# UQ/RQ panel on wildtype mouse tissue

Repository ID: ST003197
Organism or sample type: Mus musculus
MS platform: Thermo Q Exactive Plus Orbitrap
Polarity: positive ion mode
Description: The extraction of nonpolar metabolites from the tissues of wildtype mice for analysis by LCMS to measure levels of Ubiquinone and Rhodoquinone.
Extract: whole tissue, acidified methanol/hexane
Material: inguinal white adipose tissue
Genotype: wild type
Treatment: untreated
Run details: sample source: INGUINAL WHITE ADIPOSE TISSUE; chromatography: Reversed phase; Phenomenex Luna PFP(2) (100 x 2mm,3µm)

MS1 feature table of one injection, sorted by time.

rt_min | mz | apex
8.31 | 873.7 | 1.0e4
8.31 | 958.7 | 9.8e3
8.31 | 972.7 | 8.8e3
8.32 | 621.4 | 2.8e4
8.32 | 628.5 | 2.4e4
8.32 | 658.5 | 2.1e4
8.32 | 903.7 | 2.0e4
8.32 | 829.6 | 1.4e4
8.32 | 656.5 | 1.0e4
8.32 | 854.7 | 9.7e3
8.32 | 840.7 | 2.0e4
8.32 | 743.5 | 1.3e4
8.32 | 769.6 | 1.1e4
8.32 | 960.7 | 9.4e3
8.32 | 668.6 | 3.1e4
8.32 | 613.6 | 3.0e4
8.32 | 825.6 | 2.2e4
8.32 | 901.7 | 1.9e4
8.32 | 757.6 | 1.9e4
8.32 | 601.5 | 1.7e4
8.32 | 874.8 | 1.7e4
8.32 | 817.6 | 1.3e4
8.32 | 638.6 | 2.3e4
8.32 | 672.5 | 2.0e4
8.32 | 719.5 | 1.1e4
8.33 | 610.6 | 2.5e4
8.33 | 730.6 | 1.4e4
8.33 | 657.5 | 1.6e4
8.33 | 661.5 | 1.2e4
8.33 | 646.8 | 1.1e4
8.33 | 902.7 | 1.5e4
8.33 | 878.8 | 1.1e4
8.33 | 606.5 | 1.0e4
8.33 | 656.5 | 9.1e3
8.33 | 900.8 | 3.0e4
8.33 | 696.5 | 1.4e4
8.33 | 795.6 | 1.3e4
8.33 | 771.6 | 1.3e4
8.34 | 888.7 | 1.5e4
8.34 | 744.6 | 1.1e4
8.34 | 610.6 | 2.4e4
8.34 | 657.5 | 1.9e4
8.34 | 852.7 | 1.0e4
8.34 | 668.6 | 3.1e4
8.34 | 857.7 | 2.9e4
8.34 | 730.6 | 1.3e4
8.35 | 600.6 | 1.5e4
8.35 | 743.5 | 1.0e4
8.35 | 668.6 | 3.2e4
8.35 | 878.8 | 1.2e4
8.35 | 904.8 | 9.2e3
8.35 | 816.6 | 1.5e4
8.36 | 943.7 | 2.6e4
8.36 | 754.5 | 1.0e4
8.36 | 604.5 | 2.9e4
8.36 | 815.6 | 1.8e4
8.36 | 781.6 | 1.1e4
8.36 | 643.5 | 9.8e3
8.36 | 857.7 | 2.9e4
8.36 | 774.6 | 1.6e4
8.36 | 661.5 | 1.1e4
8.36 | 610.6 | 2.3e4
8.36 | 659.5 | 1.8e4
8.36 | 817.6 | 1.4e4
8.36 | 718.5 | 9.6e3
8.36 | 960.7 | 9.3e3
8.36 | 698.7 | 8.9e3
8.37 | 771.6 | 1.1e4
8.37 | 717.5 | 1.0e4
8.37 | 772.6 | 1.0e4
8.37 | 656.5 | 9.9e3
8.37 | 873.7 | 9.7e3
8.37 | 697.7 | 1.4e4
8.37 | 617.5 | 8.7e3
8.38 | 757.6 | 1.3e4
8.38 | 817.5 | 1.0e4
8.38 | 966.7 | 9.7e3
8.38 | 685.4 | 4.8e4
8.38 | 843.7 | 1.9e4
8.38 | 729.5 | 1.1e4
8.38 | 607.4 | 1.0e4
8.38 | 833.6 | 1.0e4
8.38 | 614.8 | 9.3e3
8.38 | 668.6 | 3.0e4
8.38 | 610.6 | 2.3e4
8.38 | 628.5 | 2.3e4
8.38 | 601.5 | 1.7e4
8.38 | 724.5 | 1.0e4
8.38 | 643.5 | 9.3e3
8.38 | 600.5 | 1.8e4
8.38 | 829.6 | 1.4e4
8.38 | 700.5 | 1.1e4
8.38 | 975.7 | 1.1e4
8.38 | 639.6 | 1.1e4
8.38 | 796.6 | 1.0e4
8.39 | 857.7 | 3.1e4
8.39 | 659.5 | 1.7e4
8.39 | 880.8 | 1.5e4
8.39 | 771.6 | 1.4e4
8.39 | 730.6 | 1.4e4
8.39 | 652.4 | 1.3e4
8.39 | 646.8 | 1.2e4
8.39 | 824.6 | 1.1e4
8.39 | 656.5 | 8.9e3
8.39 | 773.6 | 2.2e4
8.39 | 657.5 | 1.5e4
8.39 | 831.6 | 1.2e4
8.40 | 681.5 | 3.2e4
8.40 | 877.7 | 2.4e4
8.40 | 888.7 | 1.7e4
8.40 | 667.6 | 1.1e4
8.40 | 698.8 | 9.9e3
8.40 | 682.8 | 9.7e3
8.40 | 875.6 | 8.8e3
8.40 | 641.6 | 8.8e3
8.40 | 943.7 | 3.2e4
8.40 | 787.6 | 2.5e4
8.40 | 657.5 | 1.9e4
8.40 | 632.6 | 1.8e4
8.40 | 843.7 | 1.8e4
8.40 | 817.6 | 1.3e4
8.40 | 646.8 | 1.1e4
8.40 | 610.6 | 2.0e4
8.40 | 829.6 | 1.5e4
8.40 | 771.5 | 1.1e4
8.40 | 757.6 | 1.6e4
8.41 | 659.5 | 1.6e4
8.41 | 656.5 | 1.1e4
8.41 | 798.6 | 1.1e4
8.41 | 700.6 | 1.0e4
8.41 | 738.5 | 9.0e3
8.41 | 627.5 | 8.7e3
8.41 | 688.5 | 2.3e4
8.41 | 774.6 | 1.5e4
8.41 | 852.7 | 1.1e4
8.41 | 684.4 | 9.4e3
8.41 | 668.6 | 3.2e4
8.42 | 771.6 | 1.3e4
8.42 | 730.6 | 1.2e4
8.43 | 696.7 | 2.6e4
8.43 | 943.7 | 2.1e4
8.43 | 651.5 | 1.1e4
8.43 | 628.5 | 2.2e4
8.43 | 639.6 | 1.1e4
8.43 | 741.5 | 9.0e3
8.43 | 773.6 | 1.7e4
8.43 | 843.7 | 1.6e4
8.43 | 829.6 | 1.4e4
8.43 | 794.6 | 9.6e3
8.44 | 643.5 | 9.4e3
8.44 | 604.6 | 1.7e4
8.44 | 703.5 | 1.2e4
8.44 | 646.8 | 1.3e4
8.44 | 656.5 | 9.1e3
8.44 | 638.6 | 2.5e4
8.44 | 610.6 | 2.4e4
8.44 | 888.7 | 1.9e4
8.44 | 817.5 | 1.3e4
8.44 | 730.6 | 1.3e4
8.44 | 780.6 | 9.9e3
8.44 | 772.6 | 9.6e3
8.44 | 854.7 | 9.2e3
8.45 | 857.7 | 3.0e4
8.45 | 601.5 | 1.6e4
8.45 | 769.6 | 1.3e4
8.45 | 629.5 | 2.2e4
8.45 | 859.7 | 2.1e4
8.45 | 757.6 | 2.1e4
8.45 | 657.5 | 1.7e4
8.45 | 843.7 | 1.7e4
8.45 | 800.6 | 1.6e4
8.45 | 795.6 | 1.4e4
8.45 | 687.4 | 1.3e4
8.45 | 611.6 | 1.3e4
8.45 | 771.6 | 1.2e4
8.45 | 643.5 | 1.1e4
8.45 | 743.5 | 1.0e4
8.45 | 790.6 | 9.2e3
8.45 | 818.6 | 8.8e3
8.45 | 877.7 | 1.5e4
8.45 | 851.7 | 1.0e4
8.45 | 719.5 | 9.8e3
8.46 | 862.8 | 1.1e4
8.46 | 774.6 | 1.7e4
8.46 | 699.4 | 1.3e4
8.46 | 843.7 | 1.5e4
8.47 | 641.5 | 2.6e4
8.47 | 610.6 | 2.2e4
8.47 | 717.5 | 1.2e4
8.47 | 760.9 | 1.1e4
8.47 | 668.6 | 3.5e4
8.47 | 605.4 | 1.9e4
8.47 | 877.7 | 1.8e4
8.47 | 646.8 | 1.1e4
8.47 | 715.5 | 9.5e3
8.47 | 757.6 | 1.5e4
8.47 | 662.7 | 8.8e3
8.47 | 857.7 | 2.4e4
8.47 | 638.6 | 2.3e4
8.47 | 903.7 | 1.8e4
8.47 | 873.7 | 1.1e4
8.48 | 629.5 | 1.9e4
8.48 | 877.7 | 2.0e4
8.48 | 874.8 | 1.7e4
8.48 | 817.6 | 1.1e4
8.48 | 743.5 | 1.0e4
8.48 | 943.7 | 3.0e4
8.48 | 613.6 | 2.5e4
8.48 | 814.6 | 1.9e4
8.48 | 970.7 | 1.2e4
8.48 | 973.7 | 9.9e3
8.48 | 641.6 | 9.6e3
8.48 | 696.7 | 2.7e4
8.48 | 730.6 | 1.5e4
8.48 | 784.6 | 1.2e4
8.48 | 956.7 | 1.1e4
8.49 | 659.5 | 1.8e4
8.49 | 795.6 | 1.4e4
8.49 | 617.5 | 1.1e4
8.49 | 611.6 | 1.1e4
8.49 | 656.5 | 1.0e4
8.49 | 675.5 | 1.7e4
8.49 | 771.6 | 1.5e4
8.49 | 817.6 | 1.1e4
8.49 | 741.5 | 9.3e3
8.49 | 782.6 | 8.8e3
8.49 | 857.7 | 2.7e4
8.49 | 628.5 | 2.2e4
8.49 | 773.6 | 2.1e4
8.49 | 657.5 | 2.1e4
8.49 | 851.6 | 1.7e4
8.49 | 900.8 | 1.5e4
8.49 | 833.6 | 1.2e4
8.49 | 611.4 | 1.2e4
8.49 | 719.5 | 1.1e4
8.50 | 668.6 | 3.4e4
8.50 | 638.6 | 2.2e4
8.50 | 662.7 | 9.2e3
8.50 | 700.6 | 8.7e3
8.50 | 757.6 | 1.7e4
8.50 | 901.7 | 1.6e4
8.50 | 957.7 | 1.4e4
8.51 | 857.7 | 2.6e4
8.51 | 628.5 | 2.0e4
8.51 | 781.6 | 1.2e4
8.51 | 817.6 | 1.5e4
8.51 | 829.6 | 1.5e4
8.51 | 862.8 | 8.8e3
8.51 | 888.7 | 1.7e4
8.51 | 610.6 | 2.4e4
8.51 | 773.6 | 2.1e4
8.51 | 601.5 | 1.9e4
8.51 | 815.6 | 1.6e4
8.51 | 795.6 | 1.4e4
8.51 | 646.8 | 1.4e4
8.51 | 771.6 | 1.3e4
8.51 | 873.7 | 1.1e4
8.51 | 852.7 | 1.1e4
8.52 | 613.6 | 2.5e4
8.52 | 659.5 | 1.4e4
8.52 | 844.7 | 1.3e4
8.52 | 780.6 | 9.5e3
8.52 | 977.7 | 8.8e3
8.52 | 900.8 | 1.8e4
8.52 | 757.6 | 1.5e4
8.52 | 857.7 | 2.9e4
8.52 | 628.5 | 2.4e4
8.52 | 657.5 | 2.1e4
8.52 | 604.6 | 1.8e4
8.52 | 769.6 | 1.3e4
8.52 | 743.5 | 1.1e4
8.52 | 960.7 | 1.0e4
8.52 | 610.6 | 2.4e4
8.52 | 638.6 | 2.1e4
8.52 | 843.7 | 1.9e4
8.52 | 877.7 | 1.7e4
8.52 | 817.6 | 1.1e4
8.52 | 656.5 | 1.1e4
8.52 | 904.8 | 8.8e3
8.53 | 730.6 | 1.3e4
8.53 | 829.6 | 1.3e4
8.53 | 824.6 | 9.1e3
8.53 | 659.5 | 1.6e4
8.53 | 696.7 | 2.6e4
8.53 | 672.5 | 1.9e4
8.54 | 900.8 | 1.3e4
8.54 | 639.6 | 1.0e4
8.54 | 857.7 | 2.4e4
8.54 | 604.6 | 1.8e4
8.54 | 877.7 | 1.7e4
8.55 | 943.7 | 2.5e4
8.55 | 757.6 | 1.4e4
8.55 | 661.5 | 1.2e4
8.55 | 860.7 | 1.2e4
8.55 | 631.6 | 9.5e3
8.55 | 815.6 | 1.3e4
8.55 | 738.5 | 1.1e4
8.55 | 718.5 | 8.8e3
8.55 | 659.5 | 1.4e4
8.55 | 668.6 | 3.2e4
8.55 | 604.6 | 1.9e4
8.55 | 774.6 | 1.5e4
8.55 | 781.6 | 1.0e4
8.55 | 763.5 | 1.0e4
8.56 | 730.6 | 1.4e4
8.56 | 675.5 | 1.6e4
8.56 | 829.6 | 1.4e4
8.56 | 743.5 | 1.1e4
8.56 | 639.6 | 8.9e3
8.56 | 843.7 | 1.6e4
8.57 | 857.7 | 2.7e4
8.57 | 773.6 | 2.1e4
8.57 | 757.6 | 1.6e4
8.57 | 888.7 | 1.5e4
8.57 | 771.6 | 1.4e4
8.57 | 646.8 | 1.4e4
8.57 | 900.7 | 1.4e4
8.57 | 662.7 | 1.3e4
8.57 | 611.5 | 1.2e4
8.57 | 730.7 | 9.4e3
8.57 | 714.7 | 9.2e3
8.57 | 818.6 | 8.7e3
8.57 | 656.5 | 9.1e3
8.57 | 659.5 | 1.4e4
8.57 | 667.6 | 9.2e3
8.57 | 833.6 | 1.1e4
8.57 | 700.5 | 9.4e3
8.57 | 850.7 | 8.8e3
8.58 | 900.7 | 1.3e4
8.58 | 633.6 | 1.2e4
8.58 | 661.5 | 1.0e4
8.58 | 725.5 | 9.0e3
8.58 | 668.6 | 3.3e4
8.58 | 771.6 | 1.0e4
8.58 | 743.5 | 8.9e3
8.58 | 657.5 | 1.9e4
8.58 | 638.6 | 1.9e4
8.58 | 843.7 | 1.6e4
8.58 | 773.6 | 1.6e4
8.58 | 829.6 | 1.2e4
8.58 | 646.7 | 8.8e3
8.59 | 877.7 | 1.8e4
8.59 | 817.6 | 1.1e4
8.59 | 686.5 | 1.2e4
8.59 | 715.5 | 9.7e3
8.59 | 771.6 | 9.6e3
8.59 | 700.5 | 9.5e3
8.60 | 702.5 | 1.3e4
8.60 | 973.7 | 1.0e4
8.60 | 614.8 | 1.0e4
8.60 | 697.6 | 1.2e4
8.60 | 668.6 | 2.9e4
8.60 | 628.5 | 2.2e4
8.60 | 874.8 | 1.3e4
8.60 | 730.6 | 1.2e4
8.60 | 661.5 | 1.5e4
8.61 | 611.6 | 9.0e3
8.61 | 857.7 | 2.3e4
8.61 | 657.5 | 1.6e4
8.61 | 815.6 | 1.2e4
8.61 | 771.6 | 1.2e4
8.61 | 852.7 | 1.0e4
8.62 | 877.7 | 1.8e4
8.62 | 880.8 | 1.2e4
8.62 | 646.7 | 1.2e4
8.62 | 703.5 | 1.2e4
8.62 | 684.4 | 9.6e3
8.62 | 686.4 | 2.6e4
8.62 | 857.7 | 2.5e4
8.62 | 610.7 | 2.2e4
8.62 | 638.6 | 2.0e4
8.62 | 797.6 | 1.6e4
8.62 | 829.6 | 1.3e4
8.62 | 804.6 | 9.5e3
8.62 | 943.7 | 2.7e4
8.62 | 773.6 | 1.9e4
8.62 | 659.5 | 1.8e4
8.62 | 843.7 | 1.6e4
8.62 | 757.6 | 1.5e4
8.62 | 656.5 | 1.3e4
8.62 | 830.6 | 1.3e4
8.62 | 699.5 | 1.2e4
8.62 | 697.6 | 1.1e4
8.62 | 724.5 | 9.7e3
8.63 | 657.5 | 1.7e4
8.63 | 874.8 | 1.4e4
8.63 | 627.5 | 1.1e4
8.63 | 970.7 | 1.1e4
8.63 | 879.8 | 1.8e4
8.63 | 878.7 | 1.3e4
8.63 | 854.7 | 1.0e4
8.63 | 852.7 | 9.5e3
8.64 | 628.5 | 2.3e4
8.64 | 638.6 | 2.0e4
8.64 | 851.7 | 1.1e4
8.64 | 661.5 | 1.0e4
8.64 | 779.6 | 8.9e3
8.64 | 900.7 | 1.5e4
8.64 | 888.7 | 1.6e4
8.64 | 815.6 | 1.5e4
